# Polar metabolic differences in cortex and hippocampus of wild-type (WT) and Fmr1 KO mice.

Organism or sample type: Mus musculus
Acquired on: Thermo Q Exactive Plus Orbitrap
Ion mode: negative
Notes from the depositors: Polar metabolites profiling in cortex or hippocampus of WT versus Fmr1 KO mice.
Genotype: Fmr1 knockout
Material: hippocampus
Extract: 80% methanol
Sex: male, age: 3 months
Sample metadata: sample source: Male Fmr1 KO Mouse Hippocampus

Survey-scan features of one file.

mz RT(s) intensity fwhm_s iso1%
83.024 670 1.4e5 10 -
91.029 670 1.1e5 9 -
150.066 670 5.2e4 12 -
81.044 670 5.1e4 10 -
124.050 670 4.7e4 13 -
358.055 670 4.7e4 26 -
149.046 670 4.6e4 7 -
93.008 670 4.3e4 7 -
539.984 670 3.8e4 15 -
217.016 670 3.0e4 16 -
132.056 672 2.3e5 9 -
191.028 672 1.8e5 25 -
145.051 672 1.5e5 7 -
212.988 672 1.4e5 19 -
121.051 672 1.3e5 9 -
130.040 672 1.2e5 7 -
120.055 672 1.1e5 7 -
171.067 672 1.1e5 7 -
133.051 672 1.0e5 6 -
157.051 672 1.0e5 9 -
118.040 672 9.7e4 9 -
122.035 672 9.6e4 7 -
148.051 672 9.4e4 9 -
136.051 672 8.6e4 7 -
134.035 672 8.1e4 9 -
163.061 672 7.3e4 10 -
186.078 672 6.8e4 6 -
172.062 672 6.6e4 6 -
147.067 672 6.2e4 7 -
92.024 672 6.1e4 9 -
126.988 672 5.4e4 16 -
162.066 672 5.1e4 9 -
144.056 672 4.5e4 9 -
230.999 672 4.4e4 12 -
202.072 672 4.3e4 7 -
160.051 672 4.3e4 7 -
93.016 672 4.1e4 77 -
228.089 672 4.0e4 4 -
146.035 672 3.9e4 6 -
125.096 672 3.8e4 15 -
130.997 672 3.3e4 25 -
310.968 672 3.0e4 10 -
98.963 672 3.0e4 6 -
129.091 673 2.5e5 26 -
90.970 673 2.0e5 15 -
625.187 673 1.3e5 16 22
98.955 673 1.0e5 23 -
216.909 673 7.3e4 15 -
79.956 673 6.2e4 22 -
191.001 673 3.6e4 13 -
190.992 675 6.2e4 4 -
164.071 675 5.6e4 68 -
216.919 675 5.1e4 10 -
136.939 675 3.8e4 20 -
191.037 675 3.2e4 13 -
143.107 676 2.8e5 44 -
432.971 676 1.4e5 19 -
118.941 676 9.1e4 22 -
191.032 676 5.4e4 18 -
318.512 676 5.0e4 15 -
116.079 676 3.3e4 10 -
121.028 677 2.8e5 6 -
191.011 677 1.6e5 15 -
560.034 678 4.1e4 16 18
128.071 679 5.1e4 19 -
103.039 679 3.7e4 118 -
638.031 679 1.1e5 22 -
368.999 680 2.0e5 25 -
310.902 680 5.7e4 17 -
157.013 680 4.4e4 18 -
90.970 682 1.8e5 68 -
187.024 682 6.4e4 22 -
187.144 682 3.9e4 20 -
525.020 682 2.2e5 17 14
292.892 682 1.1e5 17 -
231.031 682 9.5e4 17 -
484.050 683 1.2e5 16 15
208.534 683 3.5e4 17 -
137.060 683 3.2e4 61 -
626.054 684 3.6e4 17 18
301.531 685 8.5e4 10 -
148.051 685 5.9e4 6 -
262.006 685 3.2e4 9 -
186.078 685 3.1e4 7 -
432.126 685 1.1e5 15 -
259.013 686 5.9e4 19 -
238.128 686 5.2e4 148 -
254.982 686 3.5e4 19 -
399.010 686 3.5e4 26 10
885.625 689 1.1e5 7 -
922.568 689 4.8e4 12 -
885.505 692 9.2e4 6 -
962.681 692 7.0e4 6 -
216.135 692 4.9e4 22 -
575.595 692 3.2e4 4 -
129.091 695 2.1e5 22 -
131.081 695 1.5e5 17 -
922.651 695 6.9e4 9 -
986.632 696 4.4e4 7 -
105.045 698 6.5e4 33 -
131.035 699 9.0e4 9 -
360.959 699 3.8e4 17 14
422.088 700 1.2e5 17 18
360.971 701 1.8e5 20 7
259.022 701 1.4e5 24 5
307.080 701 1.2e5 95 -
168.990 701 1.2e5 20 -
95.024 701 5.0e4 20 -
338.049 701 1.4e5 26 -
272.089 702 7.6e4 29 9
252.924 702 6.8e4 31 -
416.966 702 3.7e4 17 -
458.948 702 3.6e4 19 -
100.039 702 2.9e4 36 -
241.012 704 5.1e4 19 -
159.984 704 4.4e4 19 -
137.035 704 3.3e4 16 -
376.945 704 3.2e4 17 -
112.039 704 3.0e4 29 -
404.131 705 2.8e5 15 16
234.913 705 9.8e4 33 -
418.956 705 6.4e4 23 -
236.902 705 4.2e4 13 -
223.001 705 3.0e4 15 -
342.960 707 6.0e4 19 7
312.891 707 4.6e4 21 -
88.039 708 3.2e5 15 -
390.116 708 1.1e5 16 19
196.928 708 3.0e4 15 -
107.035 709 3.1e5 10 -
145.051 709 1.7e5 10 -
83.024 709 1.5e5 10 -
134.035 709 9.7e4 10 -
163.062 709 9.6e4 10 -
107.024 709 5.5e4 9 -
189.077 709 5.4e4 9 -
308.073 709 5.4e4 73 -
160.051 709 4.0e4 9 -
149.046 709 3.4e4 9 -
175.043 709 3.1e4 35 -
97.039 709 2.9e4 9 -
109.039 711 2.1e5 22 -
91.029 711 7.9e4 9 -
157.051 711 6.4e4 9 -
125.034 711 3.4e4 20 -
127.050 711 3.4e4 52 -
144.056 711 3.0e4 7 -
88.039 712 3.0e5 4 -
304.061 712 8.4e4 19 -
154.965 712 3.0e4 17 -
121.040 714 2.1e5 64 -
271.473 714 5.3e4 21 -
254.991 715 7.5e4 16 -
159.113 717 1.0e5 23 -
248.023 717 3.8e4 19 -
370.021 717 3.7e4 28 -
522.987 718 7.7e4 20 -
146.081 718 3.1e4 10 -
545.951 718 4.2e4 23 -
237.007 720 2.7e5 15 -
132.867 720 8.9e4 36 -
134.864 720 5.8e4 28 -
204.033 720 3.6e4 25 -
113.023 720 2.9e4 219 -
579.028 720 3.0e5 17 18
543.952 721 2.5e5 20 26
85.028 721 2.4e5 17 -
74.992 721 1.6e5 197 -
124.050 721 5.1e4 6 -
107.043 721 4.2e4 6 -
149.046 721 3.9e4 6 -
162.066 721 3.9e4 6 -
95.024 721 3.2e4 6 -
86.023 721 3.2e4 17 -
186.078 721 3.2e4 6 -
601.011 721 3.0e4 15 -
121.028 723 2.7e5 70 -
565.933 724 3.3e4 22 -
216.928 725 5.9e4 77 -
199.133 725 3.1e4 36 -
120.056 730 9.8e4 7 -
118.040 730 7.6e4 7 -
133.051 730 6.2e4 9 -
158.943 730 5.1e4 68 -
147.067 730 4.5e4 15 -
93.008 730 4.0e4 9 -
187.062 730 3.8e4 7 -
164.115 730 3.6e4 34 -
119.024 730 3.5e4 7 -
152.926 730 3.5e4 96 -
144.056 730 3.4e4 6 -
121.051 731 7.8e4 7 -
157.051 731 6.3e4 7 -
124.050 731 3.7e4 6 -
140.071 731 3.2e4 214 -
386.034 731 3.1e4 16 -
143.107 733 2.7e5 13 -
176.941 733 6.7e4 50 -
228.932 733 3.0e4 32 -
485.199 733 3.0e4 22 -
323.146 734 6.8e4 19 24
196.928 734 3.6e4 38 -
132.983 734 3.4e4 29 -
210.931 734 3.2e4 6 -
224.915 736 4.2e4 28 -
198.923 736 3.9e4 38 -
192.919 736 3.8e4 39 -
134.959 736 3.5e4 47 -
92.024 737 6.7e4 12 -
132.056 739 2.1e5 15 -
145.051 739 1.4e5 6 -
131.035 739 1.1e5 6 -
148.051 739 1.0e5 7 -
122.035 739 9.8e4 7 -
130.040 739 8.4e4 6 -
134.035 739 7.8e4 15 -
162.066 739 6.7e4 6 -
105.045 739 6.4e4 7 -
150.066 739 6.2e4 15 -
175.062 739 6.1e4 6 -
189.077 739 5.9e4 6 -
107.043 739 5.9e4 6 -
186.078 739 4.9e4 7 -
133.040 739 4.8e4 6 -
107.024 739 4.2e4 7 -
146.071 739 3.9e4 13 -
202.073 739 3.7e4 6 -
76.990 739 3.1e4 67 -
166.053 740 2.8e5 6 -
180.957 740 6.3e4 41 -
315.849 742 3.6e4 19 -
246.930 742 3.2e4 21 -
189.003 742 3.1e4 20 -
240.871 743 1.9e5 43 -
236.870 743 8.6e4 29 -
328.059 743 4.6e4 175 -
110.024 744 7.4e4 9 -
159.893 744 2.9e4 29 -
134.035 746 9.0e4 13 -
157.051 746 7.4e4 16 -
107.024 746 5.3e4 12 -
189.077 746 4.7e4 13 -
162.892 746 4.7e4 41 -
318.848 746 4.6e4 22 -
187.062 746 4.1e4 12 -
237.871 747 1.3e5 48 -
234.872 747 1.2e5 38 -
242.873 747 8.0e4 38 -
239.871 747 7.8e4 36 -
133.051 747 5.1e4 13 -
316.848 747 4.5e4 23 -
147.067 747 3.7e4 15 -
244.167 747 3.6e4 22 -
146.071 747 2.9e4 10 -
238.870 749 1.4e5 39 -
145.051 749 1.2e5 12 -
83.024 750 1.4e5 12 -
148.051 750 9.8e4 15 -
146.045 750 8.7e4 32 -
122.035 750 7.9e4 13 -
163.062 750 7.7e4 13 -
175.062 750 4.7e4 12 -
95.024 750 4.2e4 13 -
86.023 750 3.4e4 9 -
177.077 750 3.0e4 10 -
110.024 752 2.0e5 7 -
173.046 752 3.3e4 12 -
219.066 752 3.0e4 19 -
287.039 752 3.4e4 25 -
118.040 753 6.0e4 15 -
230.151 753 5.9e4 23 -
243.081 753 5.4e4 23 -
533.174 753 3.6e4 18 -
88.039 755 3.0e5 25 -
159.527 755 5.8e4 15 -
216.051 756 1.1e5 19 -
203.088 756 8.6e4 22 -
172.061 756 5.5e4 23 -
284.041 756 8.2e4 16 -
461.991 756 3.2e4 19 34
319.064 758 2.0e5 22 -
265.057 758 1.2e5 22 -
364.027 758 7.4e4 17 -
462.004 758 4.5e4 17 -
424.036 758 3.2e4 13 -
380.001 758 2.9e4 17 -
358.019 758 5.4e4 15 28
95.979 759 1.3e5 222 -
196.061 759 5.3e4 17 -
440.022 759 4.2e4 19 -
185.090 760 7.9e4 26 -
314.190 760 3.4e4 24 -
342.032 760 3.2e4 20 -
186.114 760 3.0e4 105 -
291.055 760 2.9e4 23 -
185.077 762 3.6e4 25 -
209.009 763 1.1e5 23 -
313.186 764 2.1e5 26 -
107.035 765 3.2e5 9 -
148.051 765 1.2e5 9 -
165.018 765 1.1e5 42 -
121.051 765 9.6e4 9 -
131.035 765 9.2e4 10 -
130.040 765 8.4e4 13 -
118.040 765 8.3e4 13 -
157.051 765 7.4e4 9 -
162.066 765 5.8e4 9 -
86.023 765 4.1e4 32 -
173.046 765 3.5e4 6 -
187.062 765 3.4e4 16 -
265.045 765 2.9e4 29 -
166.053 768 2.9e5 28 -
145.051 768 1.5e5 9 -
93.008 768 4.9e4 7 -
202.073 768 4.1e4 6 -
186.078 768 4.0e4 9 -
107.043 768 3.9e4 10 -
121.040 769 2.0e5 67 -
88.039 771 3.2e5 7 -
143.107 772 2.6e5 28 -
122.035 774 5.5e4 4 -
146.081 774 3.0e4 112 -
196.928 775 3.2e4 22 -
117.055 775 3.0e4 22 -
115.075 776 3.2e5 170 -
129.091 776 2.4e5 36 -
153.066 776 3.5e4 33 -
210.931 776 2.9e4 54 -
90.970 778 1.8e5 47 -
198.923 778 3.4e4 23 -
74.989 781 3.5e4 127 -
78.958 784 3.1e5 16 -
95.024 784 3.9e4 29 -
172.969 784 3.2e4 35 -
411.090 784 3.1e4 146 -
145.051 785 1.2e5 7 -
134.035 785 7.5e4 7 -
133.051 785 5.7e4 16 -
315.046 785 4.2e4 28 -
186.078 785 3.7e4 6 -
125.035 785 3.2e4 9 -
154.061 788 6.2e4 81 -
271.082 788 3.1e4 16 -
121.028 790 3.1e5 86 -
369.198 790 1.2e5 16 -
301.051 790 5.1e4 25 -
201.113 790 3.5e4 99 -
174.961 790 3.1e4 47 -
195.086 791 2.7e5 25 -
178.059 791 1.7e5 23 -
213.084 791 6.2e4 25 -
174.101 791 5.4e4 20 -
145.061 792 4.5e4 122 -
391.180 792 3.6e4 14 -
174.107 794 2.3e5 25 -
156.077 794 1.0e5 22 -
293.063 794 9.3e4 24 -
229.062 794 4.5e4 21 20
128.034 795 1.7e5 6 -
253.077 795 5.3e4 23 -
211.060 795 5.1e4 23 -
123.044 797 1.6e5 54 -
120.056 797 1.1e5 6 -
130.040 797 9.9e4 6 -
96.976 797 8.5e4 198 -
118.040 797 7.5e4 23 -
131.035 797 6.6e4 9 -
147.067 797 4.6e4 9 -
133.040 797 4.1e4 4 -
189.077 797 3.6e4 6 -
124.050 797 3.5e4 10 -
202.073 797 3.1e4 15 -
146.071 797 3.0e4 10 -
235.079 798 1.0e5 22 -
258.157 798 3.4e4 24 -
232.924 799 2.2e5 194 -
78.958 800 3.1e5 6 -
155.946 800 9.1e4 163 -
130.086 803 2.5e5 114 9
112.050 803 2.3e5 130 -
128.034 803 2.0e5 48 -
144.110 804 3.4e4 90 -
78.958 806 3.1e5 7 -
129.091 807 2.6e5 32 10
199.133 808 3.1e4 39 -
234.921 808 3.1e4 35 -
143.107 816 3.0e5 10 -
115.075 816 2.7e5 12 -
198.923 816 3.6e4 124 -
116.927 820 1.1e5 35 -
210.931 820 3.7e4 110 -
78.958 822 2.8e5 4 -
96.976 822 8.2e4 72 -
187.119 822 4.1e4 18 -
149.060 822 3.8e4 127 -
179.055 822 3.0e4 79 -
132.056 823 2.3e5 44 -
145.051 823 1.9e5 7 -
122.035 823 1.3e5 10 -
147.067 823 6.1e4 15 -
